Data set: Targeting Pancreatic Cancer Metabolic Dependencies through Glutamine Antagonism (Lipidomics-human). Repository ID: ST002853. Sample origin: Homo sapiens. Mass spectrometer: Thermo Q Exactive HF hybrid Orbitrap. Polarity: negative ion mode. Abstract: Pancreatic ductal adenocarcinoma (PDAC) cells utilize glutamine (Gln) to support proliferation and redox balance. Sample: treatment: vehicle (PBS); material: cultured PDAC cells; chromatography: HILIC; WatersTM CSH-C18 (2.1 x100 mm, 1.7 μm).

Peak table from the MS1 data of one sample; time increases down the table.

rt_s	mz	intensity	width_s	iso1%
542	116.0478	1.1e5	11	-
542	104.9983	2.2e4	10	-
544	122.1082	2.9e4	18	-
544	121.4880	2.9e4	11	-
544	174.9541	2.8e4	42	-
544	121.5322	2.8e4	9	-
544	77.7777	2.3e4	12	-
545	94.9961	8.7e4	10	-
545	116.0928	8.1e4	9	-
545	94.9631	7.4e4	15	-
545	116.0482	6.1e4	11	-
545	90.9857	3.6e4	8	-
545	112.9843	3.6e4	16	-
545	105.0374	3.0e4	7	-
545	253.1159	2.5e4	8	-
545	121.5100	2.0e4	14	-
545	122.1090	1.9e4	18	-
546	208.9919	5.5e4	12	-
548	107.0349	9.7e4	6	-
548	78.9656	2.9e4	146	-
548	83.0238	2.3e4	6	-
549	94.9628	8.6e4	25	-
549	90.9547	3.8e4	12	-
549	76.9566	2.7e4	29	-
549	541.1414	2.5e4	34	27
550	114.0331	8.5e4	7	-
550	114.9365	4.0e4	18	-
550	121.0281	3.5e4	93	-
550	125.8985	3.0e4	13	-
550	172.0449	2.7e4	5	-
550	76.9812	2.5e4	8	-
550	94.9912	2.1e4	16	-
552	251.1002	6.2e4	15	12
552	121.5334	2.8e4	8	-
552	146.9651	2.5e4	12	-
553	188.0232	5.2e4	12	-
553	121.5108	2.2e4	8	-
553	77.7785	1.9e4	9	-
553	545.1477	1.8e4	38	30
554	94.9623	7.5e4	10	-
554	116.9039	4.3e4	9	-
554	90.9541	3.3e4	10	-
554	253.9947	2.9e4	16	-
554	115.9195	2.3e4	12	-
554	77.7558	2.2e4	12	-
556	100.9321	6.3e4	13	-
556	172.0458	5.4e4	12	-
556	193.9796	2.6e4	17	-
556	77.7572	2.2e4	5	-
557	121.5355	2.4e4	6	-
557	76.9569	2.1e4	9	-
558	114.0328	1.2e5	11	5
558	165.0183	4.3e4	26	-
558	114.9364	3.5e4	12	-
559	121.5325	4.0e4	27	-
559	90.9860	3.6e4	16	-
561	94.9963	8.7e4	16	-
562	94.9913	2.6e4	16	-
563	77.7551	3.1e4	19	-
563	151.0597	3.0e4	15	-
563	172.9159	2.3e4	29	-
563	169.0970	2.3e4	49	-
563	125.8989	1.9e4	8	-
565	194.8553	5.3e4	9	-
565	116.9494	5.3e4	6	-
565	194.9533	4.7e4	10	-
565	146.9650	4.0e4	15	-
565	174.9537	2.9e4	32	-
565	77.7889	2.2e4	14	-
565	311.1675	1.9e4	98	-
566	173.9567	5.0e4	51	18
566	121.4882	4.7e4	13	-
566	165.0182	4.1e4	38	-
566	190.0448	3.3e4	11	-
566	77.7778	3.2e4	14	-
566	134.8930	2.8e4	22	-
566	77.7435	2.2e4	6	-
566	121.5536	2.0e4	6	-
568	135.0565	9.2e4	15	-
568	236.0010	5.8e4	14	-
568	220.0455	5.5e4	15	-
568	242.0399	4.1e4	20	-
568	121.5099	3.1e4	9	-
568	77.7550	3.0e4	8	-
568	119.0487	3.0e4	16	-
568	301.9947	2.9e4	19	-
568	249.9801	2.6e4	16	-
568	391.1531	2.6e4	14	-
568	77.7890	2.5e4	10	-
568	259.9894	2.3e4	18	-
568	405.1027	2.0e4	14	-
568	316.8887	1.9e4	36	-
569	116.9499	1.0e5	11	-
569	94.9958	8.6e4	11	-
569	265.0431	4.4e4	15	-
569	290.0870	4.0e4	14	-
569	246.0502	3.7e4	16	-
569	77.7768	3.3e4	8	-
569	76.9809	2.8e4	23	-
569	260.0380	2.8e4	18	-
569	176.8936	2.5e4	35	-
569	174.9535	2.3e4	20	-
569	121.4660	2.3e4	20	-
569	172.9976	2.1e4	31	-
569	91.0364	2.0e4	33	-
569	279.9918	1.8e4	8	-
569	399.0860	1.8e4	11	-
571	393.1482	6.9e4	13	15
571	212.0747	5.9e4	19	-
571	107.0347	3.4e4	10	-
571	364.0575	3.1e4	13	-
571	77.7434	2.7e4	5	-
571	486.0379	2.3e4	30	-
571	117.0180	2.3e4	11	-
571	334.9902	2.0e4	13	-
571	406.9003	1.8e4	14	-
572	189.0896	8.5e4	14	-
572	93.0331	5.4e4	27	-
572	163.0390	5.0e4	13	-
572	121.5313	4.8e4	15	-
572	121.4863	4.6e4	10	-
572	112.9845	3.2e4	14	-
572	227.0143	3.1e4	14	-
572	118.9318	2.6e4	14	-
572	276.0154	2.4e4	19	-
572	121.5544	2.3e4	26	-
572	350.8589	2.1e4	32	29
572	128.0343	2.0e4	17	-
572	199.0754	1.9e4	26	-
572	98.9227	1.9e4	32	-
572	169.0976	1.8e4	36	-
573	239.0025	1.1e5	12	-
573	94.9630	8.3e4	12	-
573	75.0076	4.6e4	13	-
573	146.9644	4.2e4	26	-
573	90.9860	4.0e4	12	-
573	220.0064	3.9e4	11	-
573	90.9548	3.1e4	10	-
573	316.9794	2.8e4	14	-
573	238.0059	2.3e4	12	-
573	77.7445	2.2e4	15	-
573	76.9569	2.1e4	8	-
573	172.9167	1.9e4	8	-
575	121.4882	4.0e4	18	-
575	170.9958	3.8e4	34	-
575	190.0463	3.8e4	12	-
575	77.7554	3.6e4	9	-
575	119.9420	3.6e4	21	-
575	77.7786	3.4e4	10	-
575	163.0396	2.7e4	9	-
575	121.5110	2.5e4	8	-
576	76.9812	2.7e4	5	-
576	378.0966	2.0e4	14	-
577	114.9365	6.3e4	20	-
577	121.5328	4.2e4	9	-
577	121.4894	2.7e4	6	-
577	176.8947	2.6e4	16	-
579	77.7558	2.3e4	5	-
580	116.9047	9.9e4	15	-
580	194.8565	6.2e4	13	-
580	148.9609	4.2e4	10	-
580	75.9934	2.3e4	16	-
581	78.9656	3.4e4	37	-
581	305.0437	3.4e4	37	-
583	192.9106	1.1e5	32	-
583	196.9024	7.5e4	34	-
583	273.8822	4.2e4	35	-
583	107.0349	3.1e4	15	-
583	77.7775	2.8e4	5	-
583	164.9377	2.5e4	36	-
583	344.9674	2.1e4	12	-
583	77.7890	2.0e4	16	-
584	165.0186	3.9e4	24	-
584	267.0242	3.3e4	12	-
584	170.9963	3.0e4	15	-
584	274.8794	1.8e4	26	-
585	292.8903	2.7e4	7	-
585	273.8901	2.3e4	5	-
585	137.9531	1.9e4	32	-
586	77.7556	2.7e4	9	-
586	232.9821	2.6e4	12	-
586	77.7895	1.9e4	13	-
586	101.0228	1.9e4	25	-
588	116.9499	9.9e4	15	-
588	94.9959	8.3e4	20	-
588	76.9901	3.4e4	52	-
588	119.9420	3.1e4	27	-
588	77.7782	2.8e4	5	-
588	149.0439	2.8e4	12	-
588	282.9891	2.0e4	9	-
588	107.9331	1.9e4	18	-
589	116.9051	7.0e4	8	-
589	118.9254	6.5e4	34	-
589	194.9540	6.0e4	11	-
589	116.9326	4.5e4	16	-
589	194.8574	4.3e4	8	-
589	96.9258	3.9e4	51	-
589	164.9388	3.2e4	27	-
589	121.4894	3.0e4	13	-
589	90.9549	2.6e4	8	-
589	149.0449	2.0e4	12	-
589	244.9753	1.9e4	11	-
590	96.9760	8.2e4	13	-
590	140.9639	2.4e4	33	-
592	278.9801	2.6e4	11	-
594	71.0126	6.5e4	11	-
594	85.0282	3.4e4	25	-
594	84.0442	2.3e4	12	-
596	164.0375	9.9e4	9	-
596	107.0348	4.9e4	7	-
596	199.8480	2.2e4	9	-
596	118.9322	2.0e4	7	-
597	197.8512	9.6e4	8	-
597	195.8542	8.0e4	8	-
597	114.9364	5.5e4	20	-
597	179.0548	5.1e4	18	-
597	222.9137	5.0e4	28	-
597	199.8495	2.7e4	7	-
597	320.0911	2.4e4	15	-
598	125.8986	8.5e4	14	-
598	77.7557	4.6e4	10	-
598	383.1129	2.7e4	18	-
598	180.9576	2.0e4	24	-
600	132.8665	6.6e4	4	-
600	150.9363	3.2e4	31	-
600	180.9565	2.2e4	19	-
601	94.9963	7.9e4	18	-
601	152.8657	5.2e4	20	-
601	255.8215	2.6e4	7	-
601	256.8894	2.3e4	31	-
601	188.9536	2.3e4	27	-
601	257.8174	2.1e4	6	-
603	148.9605	5.8e4	32	-
603	77.7906	4.8e4	9	-
603	134.9588	2.7e4	14	-
603	190.9176	2.7e4	31	-
604	77.7785	9.2e4	11	-
604	121.5331	8.2e4	11	-
604	220.7750	4.5e4	14	-
604	129.0178	4.3e4	18	-
604	77.7778	3.6e4	10	-
604	94.9914	2.9e4	18	-
604	125.8976	2.5e4	19	-
604	91.0050	2.1e4	21	-
606	121.4882	1.1e5	6	-
606	77.7555	7.1e4	10	-
606	77.7894	4.1e4	10	-
607	121.4911	9.9e4	8	-
607	121.5130	6.8e4	11	-
607	486.0450	6.3e4	24	-
607	77.7461	5.5e4	13	-
607	121.4694	4.2e4	8	-
607	171.3629	3.4e4	22	-
607	150.8693	2.7e4	13	-
607	182.9043	2.4e4	9	-
607	118.8980	1.9e4	21	-
608	77.7894	7.0e4	12	-
608	77.7450	6.3e4	8	-
608	178.8254	5.4e4	23	-
608	162.8373	5.2e4	14	-
608	170.3039	3.7e4	21	-
608	180.0658	3.6e4	11	-
608	90.9860	3.4e4	7	-
608	77.7831	3.3e4	22	-
608	77.7664	3.0e4	28	-
608	177.8241	2.9e4	18	-
608	485.8675	2.8e4	16	-
608	121.4442	2.8e4	25	-
608	152.8703	2.7e4	18	-
608	121.5452	2.6e4	10	-
608	78.9577	1.9e4	10	-
610	77.7557	1.1e5	11	-
610	121.5110	9.5e4	10	-
610	80.9155	8.0e4	11	-
610	121.4666	7.1e4	18	-
610	78.9176	6.1e4	13	-
610	138.8885	5.8e4	22	-
610	176.7828	4.7e4	6	-
610	77.7323	3.4e4	32	-
610	486.2179	3.3e4	17	-
610	121.5221	3.0e4	19	-
610	77.7823	3.0e4	15	-
610	134.0458	2.8e4	24	-
610	176.8682	2.7e4	8	-
610	77.7667	2.6e4	26	-
610	77.8005	2.6e4	22	-
610	77.7838	2.5e4	19	-
610	121.5280	2.4e4	25	-
610	220.2273	2.1e4	8	-
610	121.4943	2.1e4	17	-
610	172.7472	2.1e4	17	-
611	77.7789	1.2e5	7	-
611	217.0287	9.7e4	22	-
611	130.8605	9.3e4	10	-
611	128.8640	7.9e4	10	-
611	290.0868	5.4e4	11	-
611	161.8410	5.1e4	10	-
611	159.8444	5.1e4	10	-
611	132.8570	3.8e4	7	-
611	172.2921	2.9e4	21	-
611	77.7732	2.7e4	14	-
611	96.9511	2.7e4	15	-
611	121.5383	2.6e4	8	-
611	166.9267	2.3e4	23	-
611	77.8014	2.3e4	17	-
611	77.7584	2.2e4	12	-
611	200.8708	1.9e4	16	-
611	77.7693	1.9e4	21	-
611	184.8613	1.8e4	14	-
611	155.8746	1.8e4	8	-
611	86.9752	1.8e4	14	-
612	108.9362	1.1e5	14	-
612	99.9242	1.0e5	12	-
612	184.9262	7.7e4	12	-
612	148.8621	7.5e4	11	-
612	486.0398	7.3e4	14	-
612	259.0583	6.4e4	8	-
612	259.9194	6.1e4	8	-
612	158.9074	5.6e4	10	-
612	227.2004	5.5e4	22	-
612	112.9216	5.0e4	14	-
612	180.8697	5.0e4	11	-
612	121.5551	4.9e4	18	-
612	110.9333	4.6e4	14	-
612	77.7441	4.5e4	8	-
612	204.8240	4.4e4	10	-
612	121.5199	4.1e4	19	-
612	283.0285	4.0e4	14	-
612	282.2508	3.9e4	10	-
612	77.7841	3.2e4	12	-
612	122.0842	3.0e4	27	-
612	121.4435	3.0e4	10	-
612	77.7720	2.8e4	21	-
612	77.7521	2.7e4	11	-
612	287.9105	2.7e4	8	-
612	196.0639	2.6e4	19	-
612	121.4798	2.4e4	15	-
612	77.7745	2.4e4	22	-
612	94.9557	2.4e4	18	-
612	172.9113	2.3e4	20	-
612	121.5149	2.3e4	22	-
612	253.0917	2.3e4	33	-
612	77.7859	2.3e4	21	-
612	77.7207	2.0e4	21	-
612	121.5263	1.9e4	24	-
612	169.3566	1.9e4	20	-
612	77.7401	1.9e4	21	-
612	143.1063	1.9e4	33	-
612	121.5167	1.8e4	22	-
614	276.9304	1.1e5	8	-
614	288.9077	9.9e4	8	-
614	136.9190	9.9e4	15	-
614	108.9359	9.8e4	22	-
614	198.9533	9.3e4	8	-
614	77.7789	7.9e4	11	-
614	311.9104	7.1e4	8	-
614	110.9245	7.0e4	12	-
614	209.9330	6.7e4	8	-
614	329.9211	6.2e4	10	-
614	128.0342	6.2e4	14	-
614	241.0584	6.2e4	11	-
614	132.9126	5.6e4	6	-
614	121.4654	5.5e4	12	-
614	262.7828	5.3e4	10	-
614	176.8668	4.7e4	23	-
614	195.9047	3.6e4	12	-
614	256.7661	3.5e4	8	-
614	233.9232	3.4e4	7	-
614	260.7859	3.2e4	10	-
614	260.9167	3.2e4	6	-
614	264.7797	3.1e4	10	-
614	87.0074	3.1e4	12	-
614	77.7811	2.9e4	6	-
614	233.1537	2.6e4	33	-
614	173.8710	2.4e4	22	-
614	121.5405	2.3e4	15	-
614	77.7750	2.0e4	25	-
614	197.9569	1.9e4	15	-
614	234.9300	1.8e4	6	-
614	121.4780	1.8e4	15	-
614	77.7507	1.8e4	21	-
614	77.7606	1.8e4	15	-
614	184.8930	1.8e4	18	-
615	336.8969	9.5e4	10	-
615	121.5312	9.4e4	7	-
615	257.9235	8.6e4	8	-
615	121.5092	8.3e4	7	-
615	156.9102	6.6e4	12	-
615	246.0560	5.2e4	16	-
615	106.0400	4.7e4	9	-
615	285.0443	4.5e4	10	-
615	162.8410	4.1e4	11	-
615	110.9329	3.7e4	18	-
615	159.8436	3.7e4	12	-
615	335.9005	3.6e4	8	-
615	121.5519	3.3e4	27	-
615	74.9606	3.3e4	15	-
615	186.8900	2.9e4	15	-
615	77.7877	2.8e4	32	-
615	314.7243	2.7e4	6	-
